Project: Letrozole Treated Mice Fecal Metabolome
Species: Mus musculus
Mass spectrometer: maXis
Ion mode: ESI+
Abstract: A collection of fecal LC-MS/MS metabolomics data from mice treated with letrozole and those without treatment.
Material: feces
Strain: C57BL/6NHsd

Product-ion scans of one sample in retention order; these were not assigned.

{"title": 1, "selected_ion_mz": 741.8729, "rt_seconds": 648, "ions": {"101.0915": 2255, "117.0875": 7095, "157.1179": 5430, "175.1298": 10000, "186.1189": 2440, "215.1429": 3369, "233.1723": 7783, "273.1825": 2534, "389.2486": 2598, "409.2696": 3008, "505.3344": 3826, "621.4252": 2355, "679.4584": 3411, "737.5028": 2771}}

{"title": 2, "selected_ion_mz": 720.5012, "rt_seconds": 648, "ions": {"99.0761": 1923, "115.0719": 1946, "117.0877": 10000, "157.1191": 6753, "175.1303": 6875, "215.1558": 1483, "233.1723": 5894, "249.1650": 1556, "267.1693": 1425, "291.2178": 2637, "347.2000": 1447, "405.2451": 1553, "477.3104": 1923, "535.3498": 1383}}

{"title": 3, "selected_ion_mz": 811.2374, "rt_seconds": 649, "ions": {"99.0764": 2817, "115.0712": 2737, "117.0868": 10000, "157.1188": 4663, "175.1298": 7676, "176.1324": 2391, "233.1661": 4924, "291.2133": 3367, "337.1043": 1844, "365.1369": 2107, "475.3128": 1874, "808.5635": 3396, "809.2296": 1979, "811.2369": 2505}}

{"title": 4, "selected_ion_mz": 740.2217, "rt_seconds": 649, "ions": {"117.0868": 8145, "157.1184": 4866, "175.1295": 9282, "186.1219": 4529, "233.1707": 10000, "273.1833": 3245, "389.2466": 3669, "447.2913": 5317, "505.3347": 4529, "563.3772": 4065, "621.4183": 3650, "736.4894": 4783, "736.8256": 3503, "737.5027": 5049}}

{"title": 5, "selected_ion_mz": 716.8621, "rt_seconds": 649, "ions": {"99.0751": 2485, "108.0812": 1970, "115.0727": 5059, "117.0879": 7134, "133.0811": 2159, "157.1188": 6509, "175.1296": 10000, "177.1087": 2070, "233.1717": 7661, "234.1765": 2323, "291.2139": 3289, "337.1065": 2034, "419.2559": 2485, "593.3853": 2029}}

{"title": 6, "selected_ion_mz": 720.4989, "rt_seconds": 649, "ions": {"99.0755": 2603, "115.0718": 2417, "117.0878": 6680, "157.1179": 7046, "175.1307": 7515, "197.1147": 1591, "233.1715": 10000, "291.2140": 2456, "389.2492": 1694, "405.2483": 1820, "505.3351": 2058, "535.3470": 1954, "609.3737": 1755, "651.4245": 1937}}

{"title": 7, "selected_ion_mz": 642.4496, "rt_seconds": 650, "ions": {"115.0705": 3550, "117.0863": 8125, "157.1186": 5659, "159.1323": 3704, "175.1288": 10000, "233.1724": 5288, "277.2006": 3567, "375.2375": 4685, "433.2736": 6450, "447.2893": 6289, "491.3146": 3586, "505.3327": 4163, "563.3721": 3640, "621.4138": 6396}}

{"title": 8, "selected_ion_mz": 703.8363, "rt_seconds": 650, "ions": {"115.0717": 853, "117.0874": 1295, "157.1196": 640, "163.0716": 655, "175.1290": 2332, "177.1082": 986, "215.1466": 453, "226.9498": 557, "233.1716": 1417, "234.1787": 568, "244.1619": 517, "365.1337": 10000, "477.3006": 633, "505.3272": 573}}

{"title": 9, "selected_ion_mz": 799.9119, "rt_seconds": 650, "ions": {"115.0712": 3911, "117.0872": 8506, "157.1192": 7910, "159.1361": 3164, "175.1306": 10000, "186.1201": 3274, "197.1100": 2520, "233.1723": 8320, "234.1767": 2234, "291.2173": 3425, "389.2512": 2281, "505.3366": 3467, "525.3536": 2162, "737.4972": 2114}}

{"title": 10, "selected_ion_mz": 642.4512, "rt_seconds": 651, "ions": {"117.0879": 7490, "175.1286": 10000, "233.1725": 7271, "244.1626": 4407, "291.2155": 4612, "375.2331": 4575, "389.2464": 6797, "433.2723": 6909, "447.2892": 9419, "491.3120": 4519, "505.3363": 4360, "549.3622": 5674, "563.3751": 7363, "621.4193": 4250}}

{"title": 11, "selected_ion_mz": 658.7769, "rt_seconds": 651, "ions": {"115.0713": 3276, "175.1297": 5531, "186.1185": 3424, "233.1692": 5942, "361.2146": 3378, "389.2489": 4098, "447.2915": 3384, "482.3123": 2983, "535.3466": 4685, "563.3813": 3105, "593.3882": 3799, "621.4197": 2815, "651.4244": 3697, "658.7780": 10000}}

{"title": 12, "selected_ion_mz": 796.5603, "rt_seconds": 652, "ions": {"99.0762": 5049, "117.0873": 9126, "133.0830": 2423, "157.1207": 5796, "158.1227": 2659, "175.1286": 6860, "206.1348": 2345, "215.1410": 2345, "233.1700": 10000, "270.7076": 1895, "273.1883": 2115, "291.2149": 4304, "349.2536": 4309, "365.1325": 4082}}

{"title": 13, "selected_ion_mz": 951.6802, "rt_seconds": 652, "ions": {"99.0773": 2412, "115.0700": 2286, "117.0874": 2998, "157.1168": 2404, "159.1344": 3501, "175.1275": 6499, "233.1708": 3750, "234.1741": 1919, "273.1864": 2781, "447.2876": 2537, "948.7061": 2874, "949.2048": 2435, "949.6934": 3147, "951.6805": 10000}}

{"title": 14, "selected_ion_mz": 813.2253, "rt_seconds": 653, "ions": {"99.0750": 2336, "101.0912": 2019, "115.0702": 2957, "117.0871": 9854, "157.1196": 6841, "158.1217": 3018, "175.1293": 10000, "215.1586": 3181, "233.1738": 5977, "291.2140": 6577, "302.2030": 2113, "418.2619": 2201, "811.2283": 2019, "813.2222": 3464}}

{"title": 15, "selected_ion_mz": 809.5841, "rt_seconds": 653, "ions": {"99.0738": 1949, "101.0910": 1949, "115.0730": 3696, "117.0867": 8467, "147.0978": 1729, "157.1195": 6567, "159.1334": 2278, "175.1300": 10000, "176.1355": 2485, "215.1412": 2290, "215.1604": 1772, "233.1720": 3230, "291.2174": 2340, "678.4694": 1741}}

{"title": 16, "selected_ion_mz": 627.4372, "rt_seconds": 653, "ions": {"99.0738": 2913, "117.0867": 3420, "157.1150": 3999, "175.1311": 4617, "215.1447": 2922, "226.9474": 2903, "233.1714": 3503, "291.2141": 3853, "389.2467": 3420, "447.2925": 7080, "505.3323": 5815, "563.3737": 4480, "621.4238": 6416, "625.4772": 10000}}

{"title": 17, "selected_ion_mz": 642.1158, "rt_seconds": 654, "ions": {"117.0868": 8799, "175.1296": 10000, "215.1433": 3362, "233.1733": 6069, "291.2133": 3250, "389.2513": 4060, "433.2746": 4714, "447.2890": 4868, "491.3213": 4209, "505.3309": 4409, "549.3587": 3853, "563.3759": 3521, "607.4023": 3638, "621.4189": 5083}}

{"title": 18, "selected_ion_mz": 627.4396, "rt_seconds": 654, "ions": {"117.0841": 3191, "175.1303": 5034, "186.1194": 3000, "226.9497": 3635, "233.1718": 4993, "291.2167": 2986, "337.1028": 2539, "389.2569": 3030, "447.2898": 6118, "503.3236": 2664, "505.3344": 10000, "563.3727": 2496, "621.4185": 6001, "625.4767": 7910}}

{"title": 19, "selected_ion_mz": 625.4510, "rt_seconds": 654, "ions": {"117.0894": 5083, "157.1176": 3782, "175.1283": 10000, "186.1198": 4341, "233.1756": 7046, "244.1664": 3333, "331.2094": 3262, "389.2498": 4663, "447.2914": 6206, "448.2956": 3396, "505.3314": 7656, "563.3740": 4177, "564.3775": 3245, "621.4206": 5039}}

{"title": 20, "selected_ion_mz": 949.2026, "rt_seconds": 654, "ions": {"101.0936": 4402, "115.0724": 4092, "117.0868": 10000, "159.1357": 3782, "175.1289": 9165, "179.1155": 3513, "215.1610": 4683, "233.1713": 9355, "244.1653": 4429, "273.1809": 4751, "447.3043": 4885, "491.3180": 3567, "781.5165": 3770, "949.2070": 9639}}

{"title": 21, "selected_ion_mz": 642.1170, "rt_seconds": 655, "ions": {"117.0877": 5400, "175.1302": 10000, "186.1203": 4226, "233.1730": 6909, "244.1640": 3298, "375.2355": 3782, "389.2488": 5557, "433.2748": 3167, "447.2919": 7178, "491.3208": 3699, "505.3316": 5283, "563.3770": 3127, "607.4005": 3496, "621.4190": 3157}}

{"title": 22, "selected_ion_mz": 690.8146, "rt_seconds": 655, "ions": {"115.0721": 4238, "117.0866": 10000, "157.1180": 3074, "175.1292": 7026, "233.1725": 6929, "291.2141": 3103, "349.2567": 2820, "361.2203": 2130, "405.2448": 2720, "433.2627": 2291, "463.2857": 2805, "475.3085": 2383, "621.4128": 2644, "679.4604": 2988}}

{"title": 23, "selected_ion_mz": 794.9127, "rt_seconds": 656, "ions": {"87.0399": 2573, "115.0708": 3989, "117.0875": 8403, "133.0811": 3474, "157.1205": 8501, "159.1339": 4668, "173.1143": 2029, "175.1301": 10000, "233.1730": 9478, "291.2138": 3728, "297.1945": 2439, "349.2577": 2365, "407.3043": 2900, "792.5532": 2125}}

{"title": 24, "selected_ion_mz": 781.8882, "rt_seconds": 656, "ions": {"99.0757": 2869, "115.0718": 2467, "117.0879": 7168, "157.1192": 4966, "159.1338": 2108, "175.1302": 10000, "233.1738": 5977, "264.1758": 2000, "291.2175": 2927, "349.2548": 1821, "511.3406": 1636, "695.4499": 1687, "740.4799": 1681, "780.1759": 2070}}

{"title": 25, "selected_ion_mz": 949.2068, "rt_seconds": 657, "ions": {"99.0739": 2805, "115.0714": 2817, "117.0861": 3833, "157.1180": 6494, "175.1303": 7944, "186.1196": 4082, "206.1362": 3647, "215.1456": 3025, "233.1739": 10000, "270.7096": 2795, "273.1885": 3625, "447.3382": 2964, "665.4431": 2688, "949.2101": 9131}}

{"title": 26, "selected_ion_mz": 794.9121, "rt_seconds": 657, "ions": {"115.0710": 2871, "117.0879": 7012, "133.0835": 1288, "157.1197": 5601, "159.1339": 1650, "175.1318": 6616, "215.1601": 2505, "233.1729": 10000, "234.1749": 1300, "239.1469": 1142, "291.2149": 2720, "349.2600": 1158, "679.4597": 1613, "792.5681": 1288}}

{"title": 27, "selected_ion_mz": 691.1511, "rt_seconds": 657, "ions": {"115.0727": 4795, "117.0873": 8257, "157.1199": 9004, "175.1304": 10000, "233.1727": 9077, "234.1825": 2781, "291.2170": 4795, "405.2465": 3010, "447.2900": 2698, "563.3741": 4045, "564.3819": 2566, "621.4144": 4031, "679.4596": 2705, "688.8251": 2615}}

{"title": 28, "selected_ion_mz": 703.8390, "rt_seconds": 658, "ions": {"115.0710": 2101, "117.0878": 4412, "157.1189": 2896, "175.1308": 5469, "186.1210": 1377, "233.1727": 3230, "291.2151": 1332, "365.1353": 10000, "366.1364": 1176, "447.2917": 1256, "563.3799": 1003, "565.3542": 1128, "621.4149": 1217, "681.4433": 991}}

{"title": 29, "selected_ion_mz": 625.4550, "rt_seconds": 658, "ions": {"117.0875": 6143, "157.1176": 3936, "175.1299": 8379, "186.1213": 4944, "233.1711": 7686, "291.2139": 3088, "313.1958": 2443, "389.2504": 8833, "409.2614": 2656, "447.2896": 9990, "448.2982": 2581, "505.3344": 10000, "563.3748": 6821, "621.4151": 7651}}

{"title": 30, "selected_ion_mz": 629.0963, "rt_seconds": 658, "ions": {"117.0863": 2004, "175.1313": 2039, "215.1424": 1843, "233.1706": 1750, "380.2429": 1525, "389.2511": 4263, "409.2647": 2145, "447.2908": 3403, "505.3304": 4270, "563.3761": 2561, "564.3751": 1748, "621.4221": 2981, "627.4940": 2830, "629.0948": 10000}}

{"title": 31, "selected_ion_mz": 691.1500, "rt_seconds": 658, "ions": {"115.0730": 5366, "117.0877": 6289, "157.1186": 3655, "175.1303": 10000, "186.1219": 3572, "215.1499": 2585, "233.1714": 9766, "291.2151": 5034, "337.1050": 2700, "389.2504": 2622, "505.3298": 2284, "549.3640": 2460, "621.4166": 2810, "637.4055": 2212}}

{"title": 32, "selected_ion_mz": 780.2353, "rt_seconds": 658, "ions": {"115.0717": 5137, "117.0867": 6860, "133.0832": 3149, "157.1189": 6357, "175.1294": 8296, "192.1582": 2255, "195.1472": 1949, "215.1627": 2131, "226.9494": 2576, "233.1728": 10000, "291.2177": 2859, "407.2979": 1760, "621.4141": 1847, "651.4365": 1687}}

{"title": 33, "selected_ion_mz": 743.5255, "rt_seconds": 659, "ions": {"117.0879": 7729, "157.1190": 5498, "175.1305": 10000, "186.1185": 3123, "215.1428": 4116, "233.1733": 6484, "273.1834": 2903, "447.2894": 4492, "505.3330": 2908, "563.3788": 3577, "621.4218": 3882, "679.4591": 2793, "737.5037": 4062, "738.5094": 2964}}

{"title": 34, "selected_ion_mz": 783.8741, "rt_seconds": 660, "ions": {"115.0713": 4600, "117.0892": 9722, "137.1026": 3960, "157.1195": 8096, "175.1299": 10000, "233.1731": 9946, "234.1735": 3486, "291.2166": 3281, "445.2360": 2825, "535.3617": 2510, "597.4136": 2603, "767.5092": 2510, "782.2255": 2416, "783.8849": 3096}}

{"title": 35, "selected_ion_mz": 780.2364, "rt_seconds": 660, "ions": {"87.0394": 1501, "99.0763": 1353, "115.0714": 4814, "117.0868": 7349, "133.0821": 2397, "157.1175": 3284, "159.1374": 1793, "175.1305": 10000, "197.1147": 1506, "215.1606": 1604, "233.1725": 7451, "341.2180": 1388, "349.2585": 2593, "725.4695": 1875}}

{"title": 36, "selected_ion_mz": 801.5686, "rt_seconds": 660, "ions": {"115.0706": 4172, "117.0859": 5503, "157.1197": 5645, "175.1295": 10000, "186.1199": 2649, "215.1416": 2917, "233.1712": 5200, "244.1686": 2355, "291.2159": 2367, "447.2952": 2522, "737.5128": 2605, "795.5502": 2605, "799.5327": 5981, "799.8657": 6621}}

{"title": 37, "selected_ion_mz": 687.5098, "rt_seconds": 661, "ions": {"115.0715": 2500, "117.0865": 7329, "133.0829": 2064, "157.1170": 4973, "175.1290": 10000, "233.1726": 7207, "291.2102": 3750, "389.2500": 2202, "447.2884": 3132, "463.2818": 2015, "505.3287": 2184, "563.3801": 2056, "621.4127": 2051, "679.4586": 3237}}

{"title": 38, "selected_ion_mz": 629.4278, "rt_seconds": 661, "ions": {"117.0873": 5150, "175.1297": 4594, "186.1193": 3250, "233.1721": 4089, "389.2482": 8700, "409.7688": 2981, "438.2835": 4275, "447.2924": 8800, "505.3332": 8306, "506.3398": 2812, "563.3743": 5811, "621.4174": 5717, "627.4940": 7800, "629.4266": 10000}}

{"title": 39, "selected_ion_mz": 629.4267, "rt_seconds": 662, "ions": {"117.0863": 2853, "186.1199": 3594, "233.1735": 2985, "313.1973": 2904, "380.2458": 3342, "389.2496": 4205, "409.2635": 5226, "447.2924": 6970, "467.3088": 3588, "505.3318": 4509, "563.3716": 3959, "621.4141": 3686, "627.4966": 6637, "629.4252": 10000}}

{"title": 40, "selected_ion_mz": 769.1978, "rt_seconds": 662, "ions": {"99.0771": 3354, "117.0875": 10000, "157.1183": 5264, "175.1281": 6318, "226.9504": 2615, "233.1715": 6646, "291.2137": 4214, "349.2556": 2449, "433.2788": 2139, "551.3376": 2139, "620.4234": 2250, "744.8407": 2281, "766.8790": 2345, "767.5259": 2988}}

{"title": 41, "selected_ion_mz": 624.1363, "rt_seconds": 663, "ions": {"117.0859": 6816, "157.1189": 4404, "175.1293": 8652, "186.1202": 4670, "233.1723": 6587, "291.2114": 4138, "331.2086": 2466, "389.2482": 5474, "438.2877": 2827, "447.2912": 9478, "505.3356": 10000, "563.3757": 8960, "621.4181": 9175, "622.4230": 2310}}

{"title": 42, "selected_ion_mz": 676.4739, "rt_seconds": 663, "ions": {"115.0689": 205, "117.0878": 406, "175.1305": 405, "233.1707": 635, "337.1025": 5161, "338.1063": 445, "365.1337": 10000, "366.1371": 1444, "389.2486": 218}}

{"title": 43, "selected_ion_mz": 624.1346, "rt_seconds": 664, "ions": {"115.0719": 2910, "117.0875": 6294, "157.1181": 4666, "175.1300": 6885, "186.1217": 2310, "233.1706": 8975, "291.2136": 4448, "331.2071": 2708, "389.2500": 8052, "409.2672": 2876, "447.2891": 10000, "505.3325": 6621, "563.3729": 6328, "621.4155": 6006}}

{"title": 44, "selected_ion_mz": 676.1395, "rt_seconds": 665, "ions": {"117.0879": 608, "175.1311": 479, "186.1197": 503, "233.1730": 455, "291.2169": 265, "337.1026": 4758, "338.1043": 330, "365.1340": 10000, "366.1390": 1114, "389.2489": 404, "419.2595": 300, "447.2883": 308, "505.3333": 273, "651.4240": 246}}

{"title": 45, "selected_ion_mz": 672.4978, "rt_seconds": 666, "ions": {"115.0709": 3262, "117.0867": 5708, "157.1178": 4070, "175.1298": 8130, "176.1318": 2306, "186.1217": 3333, "215.1601": 2261, "233.1725": 10000, "291.2143": 4734, "419.2578": 2646, "447.2907": 2854, "505.3318": 3418, "506.3366": 2148, "563.3765": 2378}}

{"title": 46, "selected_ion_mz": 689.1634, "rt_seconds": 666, "ions": {"115.0714": 2588, "117.0875": 8037, "157.1192": 4014, "175.1302": 10000, "186.1203": 2233, "233.1728": 8701, "389.2502": 2588, "405.2440": 2161, "447.2922": 2463, "463.2845": 2146, "505.3348": 2087, "579.3732": 2805, "621.4213": 2057, "637.4173": 1934}}

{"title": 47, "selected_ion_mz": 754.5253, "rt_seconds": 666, "ions": {"99.0777": 3210, "115.0713": 3162, "117.0881": 4111, "133.0807": 2428, "157.1184": 6250, "175.1294": 10000, "186.1201": 2130, "215.1623": 2106, "233.1720": 9292, "244.1658": 2839, "291.2188": 2876, "365.1380": 1820, "709.4706": 2186, "739.4801": 2708}}

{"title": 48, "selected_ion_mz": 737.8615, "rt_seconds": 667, "ions": {"99.0756": 1639, "115.0720": 2720, "117.0880": 7129, "157.1187": 2009, "159.1328": 1968, "175.1306": 10000, "215.1412": 1473, "226.9474": 1986, "233.1723": 6406, "291.2109": 2004, "389.2481": 1377, "563.3747": 1838, "637.4052": 1354, "679.4580": 2102}}

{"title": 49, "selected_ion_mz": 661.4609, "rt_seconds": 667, "ions": {"117.0864": 10000, "157.1191": 3994, "175.1298": 4944, "233.1730": 6147, "331.2086": 1696, "342.9139": 1793, "365.1360": 1921, "421.2397": 1522, "431.2763": 1417, "447.2919": 2246, "487.3285": 1643, "491.3346": 1439, "565.3687": 1454, "658.4375": 1454}}

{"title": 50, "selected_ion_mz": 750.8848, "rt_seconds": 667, "ions": {"87.0391": 1805, "99.0746": 1390, "101.0937": 1469, "115.0710": 1542, "117.0875": 6279, "157.1197": 4434, "159.1355": 1429, "175.1299": 10000, "197.1133": 1664, "233.1742": 7578, "291.2130": 2971, "349.2610": 2590, "419.2616": 1307, "465.3390": 1508}}

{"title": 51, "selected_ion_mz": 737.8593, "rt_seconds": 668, "ions": {"115.0709": 1442, "117.0874": 6689, "157.1189": 3984, "166.1242": 1405, "175.1304": 10000, "197.1190": 1542, "206.1406": 1421, "215.1440": 1464, "233.1718": 7324, "291.2131": 4053, "407.3060": 1605, "447.2928": 2168, "563.3722": 2258, "621.4259": 1753}}

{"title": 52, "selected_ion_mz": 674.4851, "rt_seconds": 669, "ions": {"115.0720": 3186, "117.0872": 7671, "157.1179": 5732, "175.1289": 9360, "186.1218": 4495, "215.1438": 3267, "233.1717": 10000, "291.2164": 3538, "337.1016": 5161, "365.1331": 6514, "419.2604": 3755, "447.2892": 4197, "505.3361": 4915, "621.4124": 2920}}

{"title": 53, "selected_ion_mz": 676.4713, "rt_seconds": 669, "ions": {"117.0859": 613, "157.1192": 431, "175.1292": 760, "186.1213": 395, "233.1730": 471, "337.1021": 4045, "338.1044": 355, "365.1338": 10000, "366.1358": 1032, "447.2922": 432, "477.3025": 272, "505.3347": 339, "563.3693": 267, "621.4186": 302}}

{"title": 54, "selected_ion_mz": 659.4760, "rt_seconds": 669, "ions": {"115.0723": 4661, "117.0861": 9067, "157.1181": 3506, "175.1304": 5303, "176.1334": 2820, "216.9227": 2642, "233.1718": 10000, "255.1542": 2632, "291.2127": 3237, "389.2437": 3684, "447.2902": 3684, "491.3158": 3311, "563.3685": 2856, "607.3978": 2913}}

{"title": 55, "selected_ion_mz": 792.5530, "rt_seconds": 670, "ions": {"115.0717": 4011, "117.0864": 10000, "157.1184": 6904, "175.1296": 8159, "233.1723": 7036, "244.1630": 3081, "291.2143": 2490, "447.2867": 1777, "505.3326": 2343, "563.3750": 2175, "621.4055": 1907, "679.4643": 2009, "737.4998": 1932, "770.5192": 1868}}

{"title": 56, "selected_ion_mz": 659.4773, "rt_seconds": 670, "ions": {"115.0708": 4192, "117.0876": 9062, "157.1187": 3408, "175.1294": 8760, "233.1704": 10000, "244.1611": 4014, "313.1954": 2778, "389.2484": 2352, "433.2784": 3035, "447.2894": 3005, "491.3203": 2935, "563.3752": 2686, "607.3960": 3113, "621.4231": 2778}}

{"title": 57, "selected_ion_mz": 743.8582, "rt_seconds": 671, "ions": {"117.0857": 6797, "157.1207": 4341, "175.1301": 10000, "186.1213": 3459, "233.1717": 7930, "291.2149": 3528, "409.2688": 3875, "447.2919": 3857, "505.3329": 3806, "679.4676": 2861, "737.4974": 3579, "740.8268": 5923, "741.1590": 6011, "741.5009": 4929}}

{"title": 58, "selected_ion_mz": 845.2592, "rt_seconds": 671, "ions": {"99.0751": 2404, "115.0697": 4695, "117.0848": 4160, "133.0823": 2744, "157.1178": 4556, "158.9594": 2024, "159.1334": 3142, "175.1288": 10000, "226.9469": 2255, "233.1744": 7100, "273.1838": 2542, "637.4034": 2283, "843.7290": 1987, "845.2582": 3945}}

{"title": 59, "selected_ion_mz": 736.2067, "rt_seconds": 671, "ions": {"99.0772": 1725, "115.0712": 2068, "117.0851": 9858, "133.0806": 1686, "157.1193": 5615, "159.1352": 2200, "175.1292": 10000, "197.1108": 2189, "223.1395": 1509, "226.9490": 1697, "233.1709": 9702, "419.2575": 2073, "563.3773": 1382, "709.4653": 1786}}

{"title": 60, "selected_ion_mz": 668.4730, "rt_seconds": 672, "ions": {"89.0543": 3657, "115.0691": 2480, "117.0848": 5942, "157.1162": 1877, "175.1313": 10000, "226.9491": 3862, "233.1707": 6714, "331.2421": 1842, "337.1070": 2258, "353.0803": 2383, "362.9246": 2418, "365.1366": 1931, "467.2898": 1948, "665.5276": 1833}}

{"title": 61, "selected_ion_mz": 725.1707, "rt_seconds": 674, "ions": {"99.0749": 2732, "101.0555": 2651, "117.0858": 10000, "157.1191": 3743, "175.1299": 6157, "233.1745": 9097, "291.2130": 2896, "337.0999": 2722, "347.2040": 2432, "352.8926": 2140, "361.2163": 3125, "391.2293": 2058, "563.3735": 2678, "651.4220": 2778}}

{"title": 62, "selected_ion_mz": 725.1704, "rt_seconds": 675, "ions": {"115.0711": 3950, "117.0871": 5850, "157.1187": 7578, "175.1300": 10000, "195.1196": 2236, "215.1390": 2659, "215.1604": 2183, "233.1729": 9507, "273.1826": 2152, "291.2156": 4258, "331.2214": 2360, "463.2906": 2937, "505.3365": 2352, "695.4516": 2075}}

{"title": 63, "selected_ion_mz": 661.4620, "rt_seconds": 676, "ions": {"117.0866": 10000, "157.1198": 2944, "175.1298": 6997, "186.1198": 2571, "233.1715": 7324, "373.2337": 2539, "389.2469": 2688, "402.2530": 2393, "433.2761": 3945, "447.2906": 4680, "505.3338": 3821, "549.3586": 3433, "563.3768": 5176, "621.4170": 2396}}

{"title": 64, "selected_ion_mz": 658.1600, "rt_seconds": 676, "ions": {"117.0865": 10000, "157.1196": 6440, "175.1297": 6826, "233.1721": 8374, "291.2151": 3740, "375.2364": 3494, "389.2479": 3884, "433.2766": 4792, "447.2878": 4155, "491.3184": 3616, "505.3354": 4241, "549.3625": 4397, "563.3770": 4609, "607.4061": 3655}}

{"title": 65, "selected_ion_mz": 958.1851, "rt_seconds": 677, "ions": {"117.0859": 3862, "157.1206": 2644, "175.1299": 6626, "233.1735": 3391, "244.1633": 2418, "270.6996": 1823, "349.2529": 1864, "447.2773": 2494, "478.8192": 2167, "505.3338": 2510, "680.4444": 2057, "795.5391": 1940, "956.2031": 3862, "958.1843": 10000}}

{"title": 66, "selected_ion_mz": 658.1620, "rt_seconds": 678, "ions": {"115.0719": 3591, "117.0876": 5474, "157.1209": 3147, "175.1295": 10000, "233.1717": 9077, "273.1905": 2402, "375.2368": 2859, "389.2550": 3801, "433.2768": 3589, "447.2914": 4717, "491.3223": 2651, "549.3646": 2783, "607.4060": 3245, "621.4193": 4336}}

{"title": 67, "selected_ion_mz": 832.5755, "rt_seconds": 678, "ions": {"99.0761": 2051, "115.0705": 2000, "117.0875": 6050, "133.0798": 3059, "157.1160": 7495, "175.1305": 10000, "177.1096": 1807, "197.1137": 1445, "215.1402": 1504, "233.1682": 3757, "337.1081": 1638, "352.9007": 1908, "688.4360": 1521, "783.5191": 1487}}

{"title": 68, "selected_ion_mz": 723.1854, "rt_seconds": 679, "ions": {"115.0718": 4207, "117.0866": 10000, "157.1190": 6187, "158.0880": 1626, "175.1302": 5625, "186.1207": 1907, "215.1619": 1903, "233.1736": 6343, "245.1523": 2058, "253.1566": 1541, "291.2147": 2266, "535.3353": 1610, "623.3933": 1866, "679.4683": 2053}}

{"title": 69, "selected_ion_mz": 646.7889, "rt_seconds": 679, "ions": {"117.0871": 967, "157.1222": 812, "175.1294": 1098, "186.1207": 647, "233.1728": 1648, "273.1872": 631, "337.1045": 10000, "389.2501": 947, "447.2914": 1212, "505.3336": 2006, "525.3528": 610, "563.3788": 1539, "621.4195": 1313, "622.4249": 619}}

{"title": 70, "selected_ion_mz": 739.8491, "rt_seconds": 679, "ions": {"115.0714": 3975, "117.0868": 9526, "157.1200": 4133, "175.1295": 10000, "186.1210": 3269, "215.1432": 2625, "233.1726": 7485, "273.1863": 2323, "291.2177": 2979, "389.2511": 2734, "505.3316": 3694, "563.3754": 3208, "679.4564": 2487, "737.5012": 2079}}

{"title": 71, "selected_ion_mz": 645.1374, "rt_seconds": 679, "ions": {"115.0729": 3118, "117.0870": 8047, "157.1175": 2382, "175.1290": 6968, "233.1716": 10000, "291.2186": 3176, "389.2510": 5532, "409.2622": 3057, "445.2712": 2512, "447.2944": 8696, "467.8097": 2284, "505.3327": 8184, "563.3780": 6514, "621.4169": 5381}}

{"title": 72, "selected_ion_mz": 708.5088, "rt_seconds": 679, "ions": {"115.0711": 248, "117.0867": 530, "157.1203": 359, "175.1301": 1069, "215.1612": 266, "226.9472": 255, "233.1717": 1002, "273.1859": 282, "291.2116": 249, "337.1056": 375, "365.1348": 10000, "366.1392": 2311, "367.1424": 351, "554.3655": 219}}

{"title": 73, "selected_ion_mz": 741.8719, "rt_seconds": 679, "ions": {"115.0707": 3540, "117.0871": 8556, "175.1294": 5170, "186.1210": 7632, "233.1721": 10000, "331.2271": 3534, "389.2500": 3769, "447.2879": 5448, "505.3324": 5282, "563.3720": 3830, "621.4173": 4480, "679.4592": 4740, "737.5043": 3540, "738.5151": 4365}}

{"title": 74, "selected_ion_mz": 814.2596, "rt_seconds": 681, "ions": {"99.0765": 1744, "115.0724": 4868, "117.0868": 10000, "157.1205": 5532, "159.1383": 2103, "166.1237": 2117, "175.1313": 5918, "233.1702": 7363, "234.1780": 2303, "290.7257": 1710, "291.2198": 2028, "365.1380": 2096, "407.2962": 1814, "793.8861": 1517}}

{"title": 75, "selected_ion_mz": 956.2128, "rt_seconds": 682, "ions": {"117.0879": 8599, "157.1188": 4072, "159.1349": 3220, "160.1404": 2477, "175.1290": 10000, "215.1418": 4041, "233.1719": 6245, "235.1579": 3235, "244.1590": 3259, "291.2191": 3274, "447.2930": 3157, "621.4080": 2949, "679.4648": 3081, "956.2076": 5264}}

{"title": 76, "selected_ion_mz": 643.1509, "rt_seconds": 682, "ions": {"115.0702": 3601, "117.0872": 8037, "157.1195": 7466, "175.1297": 10000, "186.1201": 3201, "233.1740": 6689, "291.2141": 3169, "313.1917": 2678, "337.1054": 2222, "389.2515": 6284, "447.2940": 6587, "505.3386": 5200, "563.3762": 4719, "621.4232": 6538}}

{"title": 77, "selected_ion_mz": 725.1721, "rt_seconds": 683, "ions": {"99.0768": 3979, "115.0705": 3147, "117.0878": 6821, "157.1193": 7764, "175.1301": 10000, "186.1189": 4016, "215.1438": 3223, "233.1728": 7480, "244.1642": 2607, "291.2188": 3279, "391.2271": 2937, "621.4200": 2886, "679.4597": 2313, "681.4407": 2073}}

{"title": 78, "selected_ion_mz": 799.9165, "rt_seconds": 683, "ions": {"99.0752": 3953, "101.0916": 2629, "115.0703": 2397, "117.0869": 7866, "157.1181": 6450, "175.1293": 10000, "226.9503": 2108, "233.1740": 7617, "291.2165": 2461, "325.2163": 2064, "349.2589": 3279, "505.3324": 3833, "737.4920": 2032, "795.5448": 3015}}

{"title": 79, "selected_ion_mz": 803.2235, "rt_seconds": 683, "ions": {"117.0872": 10000, "157.1193": 4861, "175.1326": 4617, "186.1216": 2078, "215.1670": 2361, "233.1719": 6406, "255.1537": 2263, "273.1875": 2437, "291.2162": 3794, "447.2934": 2350, "563.3793": 2148, "795.5417": 2350, "801.2323": 2571, "803.2231": 4417}}

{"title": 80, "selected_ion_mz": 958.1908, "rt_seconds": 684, "ions": {"99.0766": 2266, "117.0874": 4167, "157.1179": 2229, "175.1307": 5928, "186.1198": 2028, "233.1741": 5171, "244.1644": 2751, "273.1844": 4570, "302.2103": 2367, "389.2543": 1979, "621.4251": 2698, "737.5015": 2184, "955.7162": 3816, "958.1852": 10000}}

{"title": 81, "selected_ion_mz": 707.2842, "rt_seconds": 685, "ions": {"115.0731": 485, "117.0879": 1220, "157.1190": 1049, "159.1336": 391, "175.1301": 1562, "215.1441": 454, "226.9501": 468, "233.1735": 1512, "273.1866": 406, "291.2140": 749, "365.1366": 10000, "366.1394": 1409, "505.3346": 584, "621.4188": 731}}

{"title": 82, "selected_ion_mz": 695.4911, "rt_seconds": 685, "ions": {"99.0754": 2122, "115.0704": 2793, "117.0874": 5649, "157.1158": 2235, "175.1308": 10000, "177.1119": 2217, "215.1401": 2722, "233.1720": 7124, "381.1126": 2356, "419.2651": 2286, "447.2915": 1938, "505.3383": 2717, "563.3732": 2185, "621.4152": 2064}}

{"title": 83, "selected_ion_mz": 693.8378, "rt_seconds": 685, "ions": {"99.0775": 1741, "115.0714": 2979, "117.0874": 5664, "157.1209": 3633, "175.1319": 6001, "215.1429": 2301, "226.9494": 2097, "233.1762": 10000, "234.1769": 2563, "273.1832": 2026, "381.1105": 2343, "477.3008": 1816, "563.3785": 1671, "679.4724": 1904}}

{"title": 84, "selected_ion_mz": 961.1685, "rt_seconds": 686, "ions": {"117.0880": 2250, "175.1307": 3128, "186.1207": 3101, "215.1420": 2454, "233.1706": 2454, "244.1644": 3198, "273.1856": 1984, "291.2115": 1922, "563.3732": 1875, "737.4935": 1980, "958.1919": 7990, "958.6913": 9206, "959.1859": 6969, "961.1716": 10000}}

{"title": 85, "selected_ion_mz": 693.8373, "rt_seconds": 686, "ions": {"115.0713": 4556, "117.0869": 6997, "157.1202": 5933, "175.1301": 10000, "216.9180": 2620, "233.1706": 8672, "291.2158": 4473, "419.2615": 3003, "420.8873": 2544, "447.2913": 3049, "471.3245": 2639, "563.3748": 2844, "564.3876": 2759, "621.4147": 3049}}

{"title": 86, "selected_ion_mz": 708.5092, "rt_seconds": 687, "ions": {"99.0756": 545, "115.0720": 778, "117.0868": 1122, "157.1173": 800, "175.1291": 2003, "206.1346": 519, "233.1722": 1285, "291.2146": 693, "337.1035": 685, "365.1339": 10000, "366.1368": 1890, "389.2491": 578, "637.4125": 666, "695.4462": 539}}

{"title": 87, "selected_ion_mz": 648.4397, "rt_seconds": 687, "ions": {"117.0862": 319, "175.1281": 381, "186.1218": 487, "233.1707": 488, "337.1030": 10000, "338.1060": 1089, "389.2514": 526, "409.2652": 291, "447.2902": 677, "467.3055": 310, "505.3320": 385, "563.3743": 398, "621.4172": 605, "648.4410": 1484}}

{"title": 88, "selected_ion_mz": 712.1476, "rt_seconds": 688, "ions": {"117.0881": 4805, "157.1181": 4218, "175.1291": 5738, "186.1208": 2334, "233.1727": 5813, "365.1342": 4699, "366.1375": 4464, "388.2467": 2220, "389.2466": 3637, "447.2921": 3514, "621.4225": 2172, "679.4568": 3374, "695.4551": 2705, "712.1526": 10000}}

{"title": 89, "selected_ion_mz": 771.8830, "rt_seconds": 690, "ions": {"97.0591": 2041, "115.0716": 3604, "117.0890": 6387, "157.1209": 4072, "175.1289": 10000, "176.1420": 1943, "226.9476": 2058, "233.1738": 9736, "264.1818": 1970, "291.2117": 2695, "362.9170": 2659, "397.2801": 2377, "407.2966": 2129, "430.9222": 2783}}

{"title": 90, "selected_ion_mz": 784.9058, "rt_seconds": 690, "ions": {"99.0739": 1444, "117.0869": 9463, "157.1170": 3840, "159.1393": 1428, "175.1299": 10000, "176.1359": 1538, "194.1139": 1233, "195.1435": 1406, "197.1082": 1223, "233.1726": 8389, "291.2170": 2930, "337.1080": 1881, "648.1135": 1290, "652.4520": 1670}}

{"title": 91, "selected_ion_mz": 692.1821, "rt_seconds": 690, "ions": {"115.0736": 3223, "117.0875": 7402, "157.1173": 3870, "175.1306": 9175, "186.1217": 3411, "223.1469": 2009, "233.1705": 10000, "331.2145": 2043, "389.2501": 2507, "419.2585": 3342, "447.2943": 3247, "505.3246": 2072, "593.3892": 2095, "621.4203": 3979}}
